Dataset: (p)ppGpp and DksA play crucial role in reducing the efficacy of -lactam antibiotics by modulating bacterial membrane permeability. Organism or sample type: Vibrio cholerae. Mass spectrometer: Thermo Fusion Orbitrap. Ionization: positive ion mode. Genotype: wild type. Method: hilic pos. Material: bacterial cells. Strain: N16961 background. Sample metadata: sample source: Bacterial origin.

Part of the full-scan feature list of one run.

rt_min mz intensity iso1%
0.19 976.1277 7.7e3 -
0.22 994.0987 7.3e3 -
0.22 777.8523 6.9e3 -
0.25 124.0825 6.6e3 -
0.34 659.4399 6.3e3 -
0.43 467.1678 6.4e3 -
0.43 226.1591 6.4e3 -
0.43 113.0710 6.2e3 -
0.46 111.0666 6.9e3 -
0.49 813.7195 7.1e3 -
0.52 139.0754 7.6e3 -
0.52 222.8997 6.6e3 -
0.52 299.0542 6.4e3 -
0.52 71.0857 6.3e3 -
0.52 130.0864 6.2e3 -
0.55 481.6244 6.9e3 -
0.55 329.1726 6.6e3 -
0.55 205.0859 6.5e3 -
0.55 96.0558 5.9e3 -
0.58 409.2717 7.1e3 -
0.58 759.2224 6.9e3 -
0.61 334.3034 7.0e3 -
0.61 360.7353 6.3e3 -
0.64 358.7380 5.9e3 -
0.69 990.1042 7.5e3 -
0.69 81.0700 6.5e3 -
0.69 118.0686 6.5e3 -
0.69 367.7049 6.3e3 -
0.69 567.5362 6.0e3 -
0.72 217.1071 6.9e3 -
0.72 240.8663 6.7e3 -
0.72 189.0524 6.4e3 -
0.75 190.8235 9.3e3 -
0.75 118.0652 7.5e3 -
0.75 289.2374 6.6e3 -
0.78 912.3779 9.1e3 -
0.87 563.2081 4.0e4 -
0.90 408.3685 7.5e4 -
0.90 583.3046 6.5e4 -
0.90 676.4912 6.4e4 -
